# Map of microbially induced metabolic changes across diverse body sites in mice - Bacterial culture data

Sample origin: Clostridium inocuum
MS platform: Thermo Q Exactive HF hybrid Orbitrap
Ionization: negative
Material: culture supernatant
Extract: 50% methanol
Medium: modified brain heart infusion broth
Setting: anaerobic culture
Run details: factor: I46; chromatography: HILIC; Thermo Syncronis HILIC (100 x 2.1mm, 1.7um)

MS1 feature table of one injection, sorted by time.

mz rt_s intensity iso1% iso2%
289.103 222 1.7e4 - -
415.043 222 1.2e4 - -
245.092 222 7.1e4 14 -
89.009 222 5.5e4 - -
263.038 222 1.7e4 - -
200.068 222 1.6e4 - -
196.072 222 1.0e4 - -
158.900 223 5.4e4 - -
155.034 223 3.9e4 - -
89.030 223 2.1e4 - -
321.107 223 1.7e4 - -
235.048 223 9.5e3 - -
231.043 224 2.0e4 - -
406.053 224 1.0e4 - -
89.040 224 8.4e4 - -
306.093 224 3.8e4 18 -
144.066 224 1.6e4 - -
227.959 224 1.6e4 - -
93.009 225 5.3e4 - -
119.036 225 2.8e4 - -
100.914 225 1.7e4 - -
250.950 225 1.6e4 - -
152.022 225 1.5e4 - -
165.041 225 1.2e4 - -
398.101 225 1.0e4 - -
116.035 226 8.7e4 - -
222.810 226 5.1e4 - -
246.846 226 1.5e4 - -
367.149 226 1.2e4 - -
317.124 226 9.5e3 - -
100.952 226 1.7e4 - -
89.040 227 9.0e4 - -
89.017 227 1.5e4 - -
143.034 228 7.9e4 7 -
89.008 228 2.7e4 - -
249.807 228 2.8e4 - -
231.076 228 2.5e4 - -
113.024 228 2.1e4 - -
285.054 228 1.5e4 - -
123.008 228 9.5e3 - -
617.226 228 9.4e3 - -
215.103 229 3.9e4 - -
89.019 229 1.8e4 - -
157.013 229 9.4e3 - -
89.017 230 1.8e4 - -
89.031 230 1.7e4 - -
247.107 230 1.2e4 - -
93.009 230 6.8e4 - -
266.825 230 2.8e4 - -
151.947 230 1.2e4 - -
216.853 230 1.2e4 - -
147.029 230 1.0e4 - -
70.029 231 1.2e4 - -
198.076 231 1.1e4 - -
222.810 232 6.4e4 - -
230.066 232 3.8e4 - -
267.855 232 2.9e4 - -
309.173 232 2.1e4 - -
229.047 232 2.1e4 - -
269.853 232 1.4e4 - -
311.102 232 1.1e4 - -
224.936 232 1.1e4 - -
159.077 233 8.9e4 - -
264.071 233 4.1e4 16 -
249.807 233 3.4e4 - -
176.874 233 2.3e4 - -
89.017 233 1.5e4 - -
89.020 233 1.3e4 - -
89.008 233 9.5e4 - -
283.102 233 4.3e4 9 -
300.119 233 2.1e4 - -
131.034 233 2.1e4 - -
89.030 233 1.6e4 - -
89.018 233 1.4e4 - -
89.040 234 7.3e4 - -
270.941 234 2.8e4 - -
290.862 234 2.7e4 - -
299.032 234 1.7e4 - -
216.821 234 1.5e4 - -
193.071 234 1.1e4 - -
256.093 235 4.1e4 - -
325.118 235 2.4e4 - -
196.097 235 3.3e4 - -
156.066 235 2.4e4 - -
89.031 235 1.3e4 - -
293.178 236 4.0e4 21 -
183.847 236 3.7e4 - -
262.833 236 3.1e4 - -
203.905 236 2.0e4 - -
343.081 236 1.9e4 - -
313.868 236 1.7e4 - -
121.913 236 1.7e4 - -
179.879 236 1.6e4 - -
274.857 236 1.6e4 - -
246.064 236 1.5e4 - -
289.830 237 6.7e4 - -
206.853 237 6.2e4 - -
155.906 237 4.8e4 - -
229.860 237 3.5e4 - -
169.988 237 2.8e4 - -
259.900 237 2.2e4 - -
268.821 237 2.2e4 - -
285.839 237 2.1e4 - -
208.851 237 1.6e4 - -
97.968 237 1.5e4 - -
183.885 237 1.0e4 - -
89.040 237 8.8e4 - -
245.816 237 2.8e4 - -
239.827 237 2.7e4 - -
185.844 237 2.4e4 - -
201.926 237 2.2e4 - -
291.957 237 1.9e4 - -
214.934 237 1.7e4 - -
286.092 237 1.3e4 - -
251.851 237 9.9e3 - -
258.923 237 9.8e3 - -
114.055 238 7.4e4 - -
222.810 238 6.9e4 - -
276.053 238 5.6e4 - -
182.873 238 4.7e4 - -
236.894 238 2.2e4 - -
278.979 238 2.0e4 - -
260.020 238 2.0e4 - -
304.046 238 1.8e4 - -
158.045 238 1.6e4 - -
316.897 238 1.3e4 - -
318.894 238 1.2e4 - -
148.879 238 9.4e3 - -
187.071 239 5.7e4 - -
232.974 239 5.6e4 - -
216.087 239 5.3e4 - -
113.035 239 4.6e4 - -
184.072 239 3.9e4 - -
157.871 239 3.2e4 - -
226.829 239 2.2e4 - -
264.086 239 1.4e4 - -
277.103 239 1.4e4 - -
128.071 239 1.3e4 - -
228.941 239 1.1e4 - -
621.323 239 9.4e3 - -
89.009 239 7.8e4 - -
265.146 239 7.7e4 10 -
89.040 239 7.5e4 - -
238.032 239 2.5e4 - -
143.045 239 2.3e4 - -
90.028 239 1.4e4 - -
352.873 239 1.1e4 - -
100.914 239 1.1e4 - -
146.045 241 8.0e4 - -
157.871 241 4.2e4 - -
157.870 241 3.0e4 - -
292.081 241 2.9e4 20 -
136.862 241 1.1e4 - -
295.092 241 8.9e4 15 -
89.040 241 7.8e4 - -
229.951 241 6.5e4 - -
100.926 241 5.7e4 - -
132.867 241 4.0e4 - -
184.061 241 2.3e4 - -
199.977 241 2.1e4 - -
219.076 241 1.9e4 - -
352.150 241 1.7e4 - -
247.107 241 1.4e4 - -
145.061 241 1.2e4 - -
334.103 241 1.1e4 - -
270.090 241 1.0e4 - -
477.102 241 9.4e3 - -
249.087 242 9.6e4 15 -
224.802 242 6.7e4 - -
318.736 242 6.1e4 - -
241.972 242 6.1e4 - -
146.982 242 5.2e4 - -
134.864 242 2.6e4 - -
226.801 242 2.4e4 - -
271.998 242 2.2e4 - -
213.888 242 2.2e4 - -
244.849 242 2.1e4 - -
246.846 242 2.0e4 - -
248.058 242 1.8e4 - -
310.095 242 1.7e4 - -
226.799 242 1.5e4 - -
285.063 242 1.4e4 - -
257.982 242 1.4e4 - -
134.865 242 1.4e4 - -
165.030 242 1.3e4 - -
320.124 242 1.2e4 - -
229.118 242 1.1e4 - -
347.090 242 1.1e4 - -
136.862 242 1.0e4 - -
102.056 242 1.0e4 - -
157.050 242 1.0e4 - -
274.118 243 9.3e4 16 -
312.191 243 5.7e4 13 -
232.931 243 4.6e4 - -
387.164 243 4.5e4 22 -
97.931 243 2.3e4 - -
255.821 243 1.6e4 - -
292.092 243 1.4e4 - -
315.975 243 1.2e4 - -
93.009 243 9.9e3 - -
